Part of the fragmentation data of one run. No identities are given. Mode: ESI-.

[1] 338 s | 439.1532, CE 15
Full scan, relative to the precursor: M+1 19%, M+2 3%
- very strong, >50%: 219.137	439.154
- strong, 20-50%: 149.060	218.129	263.126
- medium, 5-20%: 85.030	113.024	150.067	204.112	220.140	262.118	421.142
- weak, <5%: 151.076	264.130

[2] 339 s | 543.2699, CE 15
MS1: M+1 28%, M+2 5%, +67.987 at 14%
- very strong, >50%: 543.271
- weak, <5%: 113.023	220.139	320.094	337.230	349.237	409.130	440.726	461.134	462.134	467.433	511.216	525.261	525.982

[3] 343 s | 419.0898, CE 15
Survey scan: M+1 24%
- very strong, >50%: 228.040
- medium, 5-20%: 55.023	117.020	149.907	155.052	184.054	199.037	199.041	200.043	203.105	227.035	229.041	243.063	419.092

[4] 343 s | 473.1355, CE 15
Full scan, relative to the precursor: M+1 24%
- very strong, >50%: 85.029	135.044	145.064	220.093	273.077	291.878	297.103	297.109	298.117	413.151
- strong, 20-50%: 160.920	165.057	189.051	297.117

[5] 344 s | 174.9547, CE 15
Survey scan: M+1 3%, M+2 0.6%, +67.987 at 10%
- very strong, >50%: 130.966	134.058	135.082

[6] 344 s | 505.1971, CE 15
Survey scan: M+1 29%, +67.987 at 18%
- very strong, >50%: 71.013	164.043	190.929	193.105	210.033	210.898	229.848	425.900	441.065	444.022	460.168	463.048	505.198
- strong, 20-50%: 75.010

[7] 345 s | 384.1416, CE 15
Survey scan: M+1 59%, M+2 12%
- very strong, >50%: 220.063	384.142
- medium, 5-20%: 221.064
- weak, <5%: 79.958	106.981	156.105	211.133	222.057	225.868

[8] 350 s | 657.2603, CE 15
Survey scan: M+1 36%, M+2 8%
- very strong, >50%: 657.261
- strong, 20-50%: 433.215	477.203
- medium, 5-20%: 113.024	434.219	478.206
- weak, <5%: 85.029	87.008	175.024	184.189	302.183	319.184	435.220	479.209

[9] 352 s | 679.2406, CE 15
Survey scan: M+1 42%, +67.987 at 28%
- very strong, >50%: 145.062	632.326
- strong, 20-50%: 85.027	275.000	354.135	419.213	429.258	497.069	541.248	564.907	614.037	633.335	679.240
- medium, 5-20%: 372.110

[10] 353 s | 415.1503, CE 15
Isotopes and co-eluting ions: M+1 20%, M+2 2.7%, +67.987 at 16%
- very strong, >50%: 347.164
- strong, 20-50%: 113.020	162.894	207.098	237.052	237.113	263.844	268.081	273.024	308.109	317.164	345.184	377.141	415.150

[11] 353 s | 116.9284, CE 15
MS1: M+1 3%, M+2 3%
- very strong, >50%: 99.923

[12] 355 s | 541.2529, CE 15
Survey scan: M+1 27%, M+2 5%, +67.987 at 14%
- very strong, >50%: 541.253
- weak, <5%: 113.023	275.199	335.217	336.219	423.233

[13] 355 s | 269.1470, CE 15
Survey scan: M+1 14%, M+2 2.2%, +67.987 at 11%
- very strong, >50%: 145.062
- strong, 20-50%: 109.042	127.051	197.058
- medium, 5-20%: 84.042	85.048	86.022	123.078	128.035	134.030	146.064	200.120	207.148	225.140

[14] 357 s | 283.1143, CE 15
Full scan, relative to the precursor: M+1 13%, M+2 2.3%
- very strong, >50%: 239.125
- strong, 20-50%: 207.064
- medium, 5-20%: 83.053	121.066	131.896	140.080	149.095	151.114	151.922	195.138	218.978	225.052	241.137	283.115

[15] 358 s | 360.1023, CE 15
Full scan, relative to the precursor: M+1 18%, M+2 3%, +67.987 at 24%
- very strong, >50%: 184.075
- medium, 5-20%: 85.030	183.069	185.079	187.133

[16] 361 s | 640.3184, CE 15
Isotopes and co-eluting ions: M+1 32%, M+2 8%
- very strong, >50%: 126.948	195.945	517.197	594.124	594.155	595.174	640.324
- strong, 20-50%: 381.202	452.120	464.291	541.252	549.134	550.131	593.177

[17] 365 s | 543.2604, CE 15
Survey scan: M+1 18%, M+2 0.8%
- very strong, >50%: 543.258
- strong, 20-50%: 475.146
- medium, 5-20%: 114.029	137.059	161.048	163.076	367.347	407.183	476.162	499.112	524.250
- weak, <5%: 149.060	192.982	303.155

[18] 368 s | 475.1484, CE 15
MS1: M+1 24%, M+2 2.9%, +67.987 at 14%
- very strong, >50%: 475.148
- strong, 20-50%: 163.075	299.123
- medium, 5-20%: 232.145	276.134	276.157	407.183	411.193
- weak, <5%: 85.028	164.078	281.770	299.184	299.220	303.142

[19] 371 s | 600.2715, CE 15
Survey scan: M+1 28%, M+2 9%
- very strong, >50%: 600.271
- medium, 5-20%: 96.960

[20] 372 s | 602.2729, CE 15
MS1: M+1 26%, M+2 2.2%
- very strong, >50%: 602.275
- strong, 20-50%: 529.193
- medium, 5-20%: 96.960
- weak, <5%: 98.956	217.035	267.122	288.083	399.158	442.292	535.293	537.218	559.196	559.382	599.169

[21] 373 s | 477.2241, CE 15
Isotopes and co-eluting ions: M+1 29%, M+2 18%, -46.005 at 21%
- very strong, >50%: 113.024	167.146	213.054	273.026	303.120	305.181	477.219
- strong, 20-50%: 85.029	239.086	283.185	409.124	415.232	421.213	421.467

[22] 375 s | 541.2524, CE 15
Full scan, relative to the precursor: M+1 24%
- very strong, >50%: 541.253
- weak, <5%: 85.030	113.024	275.199	335.218	365.228	510.230

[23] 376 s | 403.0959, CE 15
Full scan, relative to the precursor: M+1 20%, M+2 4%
- very strong, >50%: 211.038	227.068	228.070
- strong, 20-50%: 85.027	167.146	212.084	227.162	251.021	280.092	285.141	312.119	325.102	326.037	330.098

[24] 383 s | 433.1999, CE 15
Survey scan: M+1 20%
- very strong, >50%: 433.200
- strong, 20-50%: 257.173
- medium, 5-20%: 113.024	239.163
- weak, <5%: 71.016	85.030	127.076	139.075	157.013	175.024	177.164	258.177	286.138	416.192

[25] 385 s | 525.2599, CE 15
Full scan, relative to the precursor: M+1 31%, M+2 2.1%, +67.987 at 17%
- very strong, >50%: 481.234	525.254
- strong, 20-50%: 96.960	319.186	349.200	446.282
- medium, 5-20%: 99.007	223.092	320.191	330.210	350.200	463.227	482.241	483.250

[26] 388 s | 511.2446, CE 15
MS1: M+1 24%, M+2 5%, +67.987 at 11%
- very strong, >50%: 335.217
- medium, 5-20%: 113.024	153.092	273.186	336.222	464.292	511.239
- weak, <5%: 119.052	163.078	342.127	374.066	409.173	409.188	446.279

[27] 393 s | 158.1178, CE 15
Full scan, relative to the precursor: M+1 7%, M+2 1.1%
- very strong, >50%: 64.891	109.899	131.043	131.052	158.115

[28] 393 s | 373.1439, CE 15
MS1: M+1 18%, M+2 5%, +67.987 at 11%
- very strong, >50%: 86.059	106.981	188.107	271.146	283.169	306.081	346.198	373.142
- strong, 20-50%: 113.022	116.936	153.124	203.141	203.964	342.056

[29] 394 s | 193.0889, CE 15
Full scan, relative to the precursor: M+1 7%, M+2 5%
- very strong, >50%: 96.962	193.089
- strong, 20-50%: 129.903	132.905	148.901	180.027

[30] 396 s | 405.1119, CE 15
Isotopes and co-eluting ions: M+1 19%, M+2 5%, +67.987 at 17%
- very strong, >50%: 169.065	170.072
- medium, 5-20%: 85.030	113.024	171.076	185.095

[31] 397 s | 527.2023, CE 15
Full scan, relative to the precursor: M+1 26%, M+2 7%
- very strong, >50%: 448.299
- strong, 20-50%: 319.149	527.204
- medium, 5-20%: 85.028	113.025	152.049	167.035	175.026	351.181	353.228	386.299	449.299	450.304	480.226

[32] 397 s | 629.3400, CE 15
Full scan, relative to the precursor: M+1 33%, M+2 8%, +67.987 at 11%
- very strong, >50%: 629.342
- medium, 5-20%: 113.024	171.077	331.058	495.210	583.291	594.318	611.229
- weak, <5%: 318.096	453.209	463.166	479.228	481.229	584.307

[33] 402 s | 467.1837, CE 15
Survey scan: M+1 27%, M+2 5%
- very strong, >50%: 291.157	467.185
- strong, 20-50%: 113.025	247.167
- medium, 5-20%: 85.031	175.024	193.036	248.168	290.152	301.226	399.118	405.186	406.195	423.228

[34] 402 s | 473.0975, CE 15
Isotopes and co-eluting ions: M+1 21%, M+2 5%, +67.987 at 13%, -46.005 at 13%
- very strong, >50%: 113.024	115.004	116.928	170.074	178.122	193.033	203.993	239.161	331.764	395.188	405.252	406.258
- strong, 20-50%: 202.957	409.106

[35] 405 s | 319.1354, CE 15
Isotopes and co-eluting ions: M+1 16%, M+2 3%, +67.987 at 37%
- very strong, >50%: 143.107
- medium, 5-20%: 71.015	83.013	121.067	133.101	144.106	150.093	165.053	165.128	179.141	185.117	192.012	262.159	273.183

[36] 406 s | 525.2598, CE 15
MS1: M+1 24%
- very strong, >50%: 446.282
- strong, 20-50%: 447.286	525.260
- medium, 5-20%: 96.960
- weak, <5%: 402.294

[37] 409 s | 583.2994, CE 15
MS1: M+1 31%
- very strong, >50%: 583.302
- medium, 5-20%: 154.997	174.957	188.858	215.018	251.130	276.949	365.094	407.276	408.275	465.301	518.292	527.267	548.330

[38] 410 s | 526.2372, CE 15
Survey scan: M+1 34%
- very strong, >50%: 448.300	526.233
- strong, 20-50%: 281.209	444.271	446.285	457.193
- medium, 5-20%: 74.026	96.962	197.063	230.958	249.145	353.229	447.290	458.199

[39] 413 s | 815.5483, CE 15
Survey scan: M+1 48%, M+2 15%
- very strong, >50%: 407.274
- strong, 20-50%: 408.279
- medium, 5-20%: 222.112	331.168	475.251	594.346	771.255	815.551
- weak, <5%: 409.283	592.335	594.357	614.352

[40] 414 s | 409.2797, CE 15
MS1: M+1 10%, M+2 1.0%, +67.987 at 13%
- very strong, >50%: 409.283
- strong, 20-50%: 79.959	101.025	124.008	193.156	215.141	237.151	244.098	247.205	249.225	257.111	333.207	355.106	355.253

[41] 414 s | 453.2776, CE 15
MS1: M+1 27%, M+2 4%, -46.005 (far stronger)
- very strong, >50%: 407.273
- strong, 20-50%: 408.277
- medium, 5-20%: 271.206	279.155

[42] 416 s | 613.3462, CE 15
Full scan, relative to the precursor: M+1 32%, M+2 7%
- very strong, >50%: 613.346
- weak, <5%: 113.023	391.280	407.274	513.360	567.308	595.332

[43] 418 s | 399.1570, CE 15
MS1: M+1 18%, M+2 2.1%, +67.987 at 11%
- very strong, >50%: 239.161	291.903
- strong, 20-50%: 87.010	131.015	148.039	152.109	160.042	191.969	238.155	285.081	299.338	310.283	338.669	383.267

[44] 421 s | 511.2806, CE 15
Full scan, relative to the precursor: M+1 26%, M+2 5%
- very strong, >50%: 511.281
- weak, <5%: 85.029	113.024	334.169	393.259	493.270

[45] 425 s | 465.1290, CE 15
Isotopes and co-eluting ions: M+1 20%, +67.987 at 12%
- very strong, >50%: 245.113	289.102
- strong, 20-50%: 173.094	246.117
- medium, 5-20%: 150.104	191.105	223.131	290.106	465.128

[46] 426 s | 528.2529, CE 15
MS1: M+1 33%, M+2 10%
- very strong, >50%: 448.299	528.253
- strong, 20-50%: 449.302
- weak, <5%: 402.295	404.311

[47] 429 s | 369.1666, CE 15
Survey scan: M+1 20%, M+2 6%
- very strong, >50%: 369.167
- medium, 5-20%: 96.960
- weak, <5%: 85.029	98.955	99.007	113.024	115.001	149.131	193.121	197.117	199.086	278.234	282.808

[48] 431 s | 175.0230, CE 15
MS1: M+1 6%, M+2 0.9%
- very strong, >50%: 145.028	159.892
- strong, 20-50%: 133.010	148.050

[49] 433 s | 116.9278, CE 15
- very strong, >50%: 99.925
- strong, 20-50%: 100.928	116.930
- medium, 5-20%: 78.994

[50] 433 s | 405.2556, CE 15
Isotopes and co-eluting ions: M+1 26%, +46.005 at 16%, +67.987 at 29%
- very strong, >50%: 405.255
- strong, 20-50%: 64.043	124.006	225.148	245.045	320.782	326.270
- medium, 5-20%: 200.878	216.006	251.204	312.968	318.100	323.222	341.158

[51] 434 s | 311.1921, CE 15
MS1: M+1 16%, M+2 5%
- very strong, >50%: 183.011
- strong, 20-50%: 119.049	184.018
- medium, 5-20%: 172.102	179.154	184.013	185.008	200.879	239.072	247.816	265.833
- weak, <5%: 102.969	109.017	247.811

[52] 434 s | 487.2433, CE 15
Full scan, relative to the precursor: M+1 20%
- very strong, >50%: 313.173	313.229	444.261
- strong, 20-50%: 112.983	195.168	196.977	294.207	308.123	311.068	311.217	315.245	357.781	417.232	431.234

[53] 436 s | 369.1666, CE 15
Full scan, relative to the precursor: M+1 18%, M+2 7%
- very strong, >50%: 369.167
- medium, 5-20%: 96.960
- weak, <5%: 98.957

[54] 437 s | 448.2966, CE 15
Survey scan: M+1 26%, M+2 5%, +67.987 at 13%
- very strong, >50%: 448.297
- weak, <5%: 50.079	110.975	219.138	221.887	244.888	251.851	272.223	325.250	333.127	337.093	373.271	405.263	415.188

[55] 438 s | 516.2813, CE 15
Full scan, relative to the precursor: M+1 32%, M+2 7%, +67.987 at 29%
- very strong, >50%: 369.165	471.232
- strong, 20-50%: 341.165	341.170	448.304	472.235
- medium, 5-20%: 113.027	153.936	175.037	296.167	318.816	376.250	447.291	473.236

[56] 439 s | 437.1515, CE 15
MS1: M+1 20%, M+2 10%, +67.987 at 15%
- very strong, >50%: 195.136	369.166	370.172
- strong, 20-50%: 113.025	291.768	301.102	369.171	389.262	391.281
- medium, 5-20%: 219.172	225.089	263.165	347.202	367.201

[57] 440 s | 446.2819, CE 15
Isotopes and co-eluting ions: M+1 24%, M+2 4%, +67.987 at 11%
- very strong, >50%: 446.282
- weak, <5%: 74.025	384.284	402.294	403.297

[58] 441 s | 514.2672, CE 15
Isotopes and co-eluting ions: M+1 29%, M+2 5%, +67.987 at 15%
- very strong, >50%: 446.282
- strong, 20-50%: 447.287	514.267
- medium, 5-20%: 448.287

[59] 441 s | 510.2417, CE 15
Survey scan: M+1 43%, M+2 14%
- very strong, >50%: 510.242
- strong, 20-50%: 446.283
- medium, 5-20%: 96.960	430.289
- weak, <5%: 325.250	333.200	334.205	374.196	430.295	444.268	465.234	465.244	466.246	475.899

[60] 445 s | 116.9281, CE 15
- very strong, >50%: 99.926	116.927
- medium, 5-20%: 100.110	101.922

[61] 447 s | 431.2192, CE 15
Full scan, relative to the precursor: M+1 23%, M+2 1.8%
- very strong, >50%: 113.022	162.914	193.011	209.154	214.013	217.057	217.861	238.021	245.271	257.207	271.862	276.074	367.203
- strong, 20-50%: 221.191

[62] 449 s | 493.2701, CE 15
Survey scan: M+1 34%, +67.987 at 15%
- very strong, >50%: 493.269
- medium, 5-20%: 66.028	85.029	167.862	289.218	317.170	319.226	336.179	359.260	371.882	389.682	448.687	491.196
- weak, <5%: 286.105

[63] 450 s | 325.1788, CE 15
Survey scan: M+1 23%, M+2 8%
- very strong, >50%: 183.011	325.179
- strong, 20-50%: 119.050	197.027
- medium, 5-20%: 99.929	179.011	183.077	184.015	199.021	221.152	224.013	225.052	225.061	263.161

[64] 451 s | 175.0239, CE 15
- very strong, >50%: 99.925	159.892
- strong, 20-50%: 130.964	164.034

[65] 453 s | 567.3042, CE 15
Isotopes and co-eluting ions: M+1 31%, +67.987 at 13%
- very strong, >50%: 391.277	567.305
- medium, 5-20%: 95.012	113.024	175.021	347.288	392.277	392.286
- weak, <5%: 101.025	113.029	140.894	317.173	390.262	503.294

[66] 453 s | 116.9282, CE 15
- very strong, >50%: 99.927
- strong, 20-50%: 100.926
- medium, 5-20%: 64.990	99.931	100.932	101.928	116.930

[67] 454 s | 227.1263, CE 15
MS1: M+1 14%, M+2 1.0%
- very strong, >50%: 165.127	184.141	227.127
- strong, 20-50%: 97.998	98.002	183.137	209.114	209.118
- medium, 5-20%: 57.929

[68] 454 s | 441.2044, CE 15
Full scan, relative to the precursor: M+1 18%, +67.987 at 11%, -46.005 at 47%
- very strong, >50%: 396.206
- strong, 20-50%: 81.951	113.023	147.892	148.077	239.899	311.220	362.142	383.207	395.200
- medium, 5-20%: 113.027	157.017	289.911	399.440

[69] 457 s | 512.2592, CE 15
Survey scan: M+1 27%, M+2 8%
- very strong, >50%: 432.305	512.259
- strong, 20-50%: 433.308
- medium, 5-20%: 388.316	434.310

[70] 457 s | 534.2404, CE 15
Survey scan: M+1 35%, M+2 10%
- very strong, >50%: 534.240
- medium, 5-20%: 96.961
- weak, <5%: 193.082	279.065	310.253	361.232	415.300	420.194	420.764	437.223	439.247	469.280	488.240	497.958

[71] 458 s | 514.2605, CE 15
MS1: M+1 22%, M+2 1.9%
- very strong, >50%: 433.310	514.258
- strong, 20-50%: 432.303
- medium, 5-20%: 96.960	245.953	351.094	366.720	434.314	435.319	470.168	476.577
- weak, <5%: 232.940	274.251	327.870

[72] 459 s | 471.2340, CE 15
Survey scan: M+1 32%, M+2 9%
- very strong, >50%: 471.237
- strong, 20-50%: 185.132	229.121	279.994	471.228
- medium, 5-20%: 96.962	217.117	229.126	230.123	295.222	297.106	299.227	307.806	325.182

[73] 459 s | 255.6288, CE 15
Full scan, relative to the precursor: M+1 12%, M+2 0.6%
- very strong, >50%: 99.926	164.942
- strong, 20-50%: 117.930	192.868	193.156	204.058	211.170	239.165

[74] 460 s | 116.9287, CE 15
- very strong, >50%: 99.925
- strong, 20-50%: 116.928
- medium, 5-20%: 53.009	53.958	60.028	63.918	73.877	73.979	83.048	99.946	101.927	112.007

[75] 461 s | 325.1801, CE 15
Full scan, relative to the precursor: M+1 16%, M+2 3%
- very strong, >50%: 183.011	325.180
- strong, 20-50%: 197.027
- medium, 5-20%: 102.951	146.937	184.012	185.006	239.071
- weak, <5%: 79.959	164.071	198.029	242.935	253.093	261.215

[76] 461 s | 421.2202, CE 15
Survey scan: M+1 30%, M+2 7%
- very strong, >50%: 80.965	421.224
- strong, 20-50%: 279.153	285.204	353.180
- medium, 5-20%: 219.874	224.051	250.091	287.772	360.743	366.758	403.230

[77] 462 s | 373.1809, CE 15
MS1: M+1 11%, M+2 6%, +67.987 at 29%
- very strong, >50%: 192.911	193.032
- strong, 20-50%: 116.901	149.061	154.944	176.994	196.140	203.144	213.182	220.863	265.047	265.181	273.201

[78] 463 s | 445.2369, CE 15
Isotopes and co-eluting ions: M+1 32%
- very strong, >50%: 148.999
- strong, 20-50%: 78.922	195.176	271.225	370.241	417.118	431.099
- medium, 5-20%: 132.972	196.866	249.830	261.882	265.818	394.454	401.263

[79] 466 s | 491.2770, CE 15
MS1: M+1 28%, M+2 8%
- very strong, >50%: 245.114
- strong, 20-50%: 137.023	173.095	289.102	290.105	357.082	357.091
- medium, 5-20%: 80.965	146.917	230.999	297.144	315.251	356.031	369.744

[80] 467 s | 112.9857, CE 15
- very strong, >50%: 99.926

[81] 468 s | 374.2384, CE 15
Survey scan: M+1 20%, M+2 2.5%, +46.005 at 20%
- very strong, >50%: 374.238
- medium, 5-20%: 232.107
- weak, <5%: 148.069	188.812	233.111	249.984	289.177	290.181	291.184	316.162	318.174	331.077	359.110	359.208

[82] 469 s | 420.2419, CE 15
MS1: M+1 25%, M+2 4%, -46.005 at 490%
- very strong, >50%: 374.238
- strong, 20-50%: 375.243

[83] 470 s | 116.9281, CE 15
- very strong, >50%: 99.926	116.928
- strong, 20-50%: 60.951	99.929	100.925
- medium, 5-20%: 51.994

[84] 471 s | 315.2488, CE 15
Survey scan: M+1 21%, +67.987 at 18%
- very strong, >50%: 110.952	111.006	116.965	136.894	197.855	210.960	218.860	227.883	272.786	315.246
- strong, 20-50%: 223.882

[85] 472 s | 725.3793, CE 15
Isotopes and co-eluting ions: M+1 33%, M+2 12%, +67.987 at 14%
- very strong, >50%: 725.377
- medium, 5-20%: 100.935	101.024	103.042	290.168	367.114	368.124	510.483	601.365	623.672	650.490	660.620	664.558
- weak, <5%: 115.141

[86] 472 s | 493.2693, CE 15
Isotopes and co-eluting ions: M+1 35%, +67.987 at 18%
- very strong, >50%: 493.269
- medium, 5-20%: 96.960	99.925	403.992	427.203	446.139	447.285	449.335	475.258
- weak, <5%: 105.131	136.915	227.823	261.085	443.849

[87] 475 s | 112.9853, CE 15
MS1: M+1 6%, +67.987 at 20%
- very strong, >50%: 99.925

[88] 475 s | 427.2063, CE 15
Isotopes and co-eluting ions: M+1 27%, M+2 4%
- very strong, >50%: 232.826	313.754	325.179
- strong, 20-50%: 112.982	157.898	178.046	189.021	206.896	224.209	226.838	283.105	305.775	349.135	361.223

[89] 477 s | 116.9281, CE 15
- very strong, >50%: 99.925	116.928
- medium, 5-20%: 65.399	80.317	84.123	100.150	101.923	104.744

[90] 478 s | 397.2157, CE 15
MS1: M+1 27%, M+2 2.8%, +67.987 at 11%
- very strong, >50%: 397.218
- medium, 5-20%: 113.022	172.859	174.953	175.869	219.175	227.180	235.131	269.208	284.798	335.253	343.095	351.216
- weak, <5%: 221.178

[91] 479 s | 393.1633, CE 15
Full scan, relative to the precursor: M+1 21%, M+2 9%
- very strong, >50%: 325.180
- strong, 20-50%: 183.010
- medium, 5-20%: 326.183
- weak, <5%: 159.892

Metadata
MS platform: Waters SYNAPT G2-S
